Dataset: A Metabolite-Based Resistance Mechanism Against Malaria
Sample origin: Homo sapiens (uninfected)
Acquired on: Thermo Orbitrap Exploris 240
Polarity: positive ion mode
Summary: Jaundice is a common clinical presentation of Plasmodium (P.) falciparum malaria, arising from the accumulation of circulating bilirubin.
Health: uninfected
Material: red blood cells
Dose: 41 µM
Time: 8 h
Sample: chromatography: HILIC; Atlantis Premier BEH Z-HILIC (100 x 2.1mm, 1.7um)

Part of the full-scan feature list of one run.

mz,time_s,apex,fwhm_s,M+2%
857.167,1028,2.9e5,35,-
723.144,1028,1.3e5,9,-
846.663,1028,8.8e4,27,-
796.419,1028,8.7e4,8,-
845.829,1028,8.3e4,25,-
851.772,1028,7.2e4,6,-
721.477,1028,7.0e4,11,-
889.644,1028,6.7e4,13,-
800.522,1028,6.6e4,7,-
894.173,1028,6.2e4,29,-
796.895,1029,3.8e5,33,-
892.174,1029,1.0e5,16,-
802.208,1029,9.7e4,30,-
838.831,1029,9.2e4,25,-
889.762,1029,7.6e4,16,-
888.114,1029,7.1e4,21,-
801.368,1029,6.4e4,9,-
858.070,1029,5.8e4,10,-
139.119,1029,4.9e4,55,-
840.999,1030,1.5e5,18,-
757.050,1030,1.0e5,10,-
845.551,1030,5.4e4,19,-
797.211,1031,4.9e5,35,-
841.556,1031,4.9e5,14,-
757.200,1031,3.1e5,10,-
844.001,1031,1.5e5,23,-
842.833,1031,1.3e5,11,-
893.529,1031,1.2e5,17,-
802.418,1031,1.2e5,16,-
796.262,1031,1.0e5,26,-
838.886,1031,8.5e4,5,-
846.607,1031,8.3e4,12,-
800.208,1031,8.0e4,30,-
846.884,1031,8.0e4,11,-
805.527,1031,7.0e4,14,-
840.720,1031,6.6e4,15,-
843.165,1031,6.0e4,5,-
832.414,1031,5.6e4,27,-
760.198,1031,4.4e4,7,-
408.368,1031,4.3e4,6,-
143.996,1031,4.2e4,34,-
759.551,1032,2.7e5,16,-
800.314,1032,1.2e5,5,-
802.313,1032,9.5e4,20,-
887.996,1032,8.0e4,7,-
850.501,1032,6.9e4,7,-
847.051,1032,6.7e4,8,-
845.940,1032,6.1e4,12,-
896.642,1032,5.8e4,8,-
859.565,1032,5.5e4,5,-
168.123,1032,4.6e4,52,-
891.000,1033,3.1e5,19,-
840.387,1033,1.2e5,7,-
802.470,1033,1.2e5,17,-
759.451,1034,3.2e5,33,-
891.940,1034,1.4e5,7,-
798.736,1034,1.2e5,10,-
192.976,1034,1.1e5,54,-
893.588,1034,8.7e4,17,-
894.113,1034,8.5e4,22,-
889.880,1034,8.0e4,23,-
842.998,1034,8.0e4,24,-
841.944,1034,8.0e4,13,-
891.763,1034,7.4e4,25,-
844.608,1034,6.5e4,8,-
843.222,1034,6.1e4,16,-
845.219,1034,5.0e4,8,-
250.177,1034,4.4e4,19,-
797.264,1035,4.3e5,34,-
799.264,1035,4.2e5,30,-
759.651,1035,1.7e5,6,-
857.969,1035,1.3e5,25,-
892.116,1035,1.1e5,7,-
844.441,1035,1.1e5,35,-
800.735,1035,1.0e5,14,-
799.738,1035,1.0e5,7,-
798.684,1035,1.0e5,16,-
794.787,1035,9.0e4,9,-
800.472,1035,8.5e4,7,-
889.821,1035,8.1e4,38,-
891.293,1035,7.8e4,7,-
758.500,1035,6.8e4,8,-
845.662,1035,6.3e4,14,-
139.988,1035,5.6e4,37,-
758.250,1035,5.2e4,9,-
897.993,1035,4.8e4,8,-
890.587,1036,4.3e5,28,-
723.431,1036,1.3e5,6,-
723.144,1036,1.2e5,5,-
721.383,1036,1.0e5,7,-
757.552,1036,1.0e5,11,-
796.051,1036,1.0e5,11,-
846.717,1036,9.9e4,10,-
841.833,1036,9.3e4,8,-
848.109,1036,8.4e4,10,-
888.054,1036,7.3e4,8,-
797.631,1036,6.4e4,19,-
890.351,1036,6.2e4,11,-
838.162,1036,5.6e4,9,-
140.995,1036,4.6e4,51,-
841.111,1037,4.3e5,27,-
890.941,1037,3.4e5,33,-
893.294,1037,1.9e5,13,-
891.177,1037,1.4e5,10,-
758.800,1037,1.2e5,12,-
894.350,1037,1.1e5,13,-
844.832,1037,1.1e5,7,-
800.157,1037,1.0e5,16,-
842.055,1037,1.0e5,7,-
847.383,1037,8.7e4,16,-
794.682,1037,8.2e4,9,-
892.880,1037,8.2e4,10,-
796.735,1037,8.0e4,11,-
896.443,1037,7.7e4,23,-
194.975,1037,7.7e4,52,-
850.336,1037,7.4e4,6,-
850.391,1037,6.7e4,11,-
840.944,1037,6.5e4,16,-
845.718,1037,6.1e4,7,-
845.775,1037,6.1e4,8,-
104.070,1037,5.9e4,83,-
210.109,1037,5.7e4,23,-
759.101,1037,5.4e4,17,-
862.960,1037,5.3e4,11,-
186.986,1037,4.6e4,47,-
890.882,1038,4.3e5,14,-
799.211,1038,3.6e5,31,-
799.580,1038,3.0e5,4,-
799.106,1038,2.6e5,13,-
190.979,1038,1.7e5,55,-
842.888,1038,1.3e5,14,-
841.778,1038,1.1e5,7,-
842.944,1038,8.9e4,25,-
842.721,1038,8.6e4,11,-
896.643,1038,7.2e4,7,-
891.822,1038,6.4e4,7,-
795.261,1038,5.1e4,12,-
850.160,1038,4.7e4,7,-
759.401,1039,3.8e5,34,-
844.664,1039,1.2e5,9,-
800.367,1039,1.0e5,8,-
714.976,1039,1.0e5,11,-
797.475,1039,9.3e4,24,-
894.054,1039,9.3e4,6,-
799.000,1039,8.3e4,10,-
769.241,1039,7.5e4,10,-
838.997,1039,7.4e4,13,-
804.469,1039,7.4e4,7,-
892.586,1039,7.1e4,8,-
896.058,1039,6.3e4,14,-
838.775,1039,6.1e4,13,-
889.702,1039,5.1e4,5,-
173.078,1039,5.0e4,38,-
796.419,1039,4.4e4,12,-
893.235,1040,2.2e5,22,-
796.842,1040,2.0e5,6,-
840.331,1040,9.4e4,18,-
832.556,1040,8.6e4,6,-
889.939,1040,8.5e4,25,-
797.947,1040,7.8e4,7,-
846.830,1040,7.3e4,21,-
844.165,1040,7.2e4,21,-
838.942,1040,6.6e4,8,-
758.549,1040,6.0e4,11,-
125.071,1040,5.8e4,72,-
849.161,1040,4.2e4,5,-
799.053,1040,1.6e5,21,-
893.936,1040,1.1e5,15,-
846.551,1040,9.4e4,7,-
149.952,1040,6.9e4,47,-
801.261,1040,6.5e4,8,-
896.410,1040,5.1e4,10,-
151.949,1040,4.2e4,16,-
194.117,1041,3.4e5,14,-
844.719,1041,7.7e4,6,-
891.352,1041,6.4e4,8,-
374.301,1041,6.4e4,95,-
839.111,1041,4.4e4,12,-
892.998,1042,1.7e5,8,-
798.157,1042,4.7e4,7,-
894.231,1043,8.1e4,12,-
897.819,1043,4.6e4,7,-
799.843,1043,4.3e4,8,-
196.154,1045,4.5e4,32,-
844.942,1045,4.3e4,7,-
113.107,1046,4.5e5,321,-
859.666,1046,5.6e4,4,-
144.138,1050,5.4e4,25,-
115.123,1051,5.2e5,15,-
157.133,1051,1.2e5,95,-
182.165,1051,1.1e5,81,-
156.149,1051,7.3e4,23,-
102.127,1052,2.6e5,96,-
184.180,1052,2.1e5,32,-
116.107,1052,1.2e5,32,-
117.138,1052,5.6e4,31,-
210.196,1052,5.5e4,38,-
143.154,1053,8.8e4,21,-
159.149,1053,6.3e4,32,-
167.154,1053,1.3e5,26,-
74.098,1053,8.3e4,5,-
113.107,1059,4.0e5,27,-
75.093,1059,5.1e4,32,-
194.117,1065,2.7e5,39,-
113.107,1092,3.2e5,16,-
111.091,1094,5.1e5,36,-
194.117,1106,1.4e5,29,-
76.039,1113,2.6e5,334,-
60.044,1120,2.3e5,26,-
74.095,1129,4.6e4,7,-
194.117,1134,1.4e5,6,-
60.044,1142,3.7e5,22,-
76.039,1148,2.7e5,32,-
194.117,1158,1.5e5,24,-
60.044,1159,3.9e5,16,-
171.149,1162,2.6e5,122,-
194.117,1169,1.6e5,16,-
60.044,1179,4.4e5,17,-
194.117,1179,1.6e5,7,-
76.039,1192,2.8e5,48,-
194.117,1192,1.7e5,9,-
60.044,1193,5.1e5,16,-
194.117,1197,1.8e5,6,-
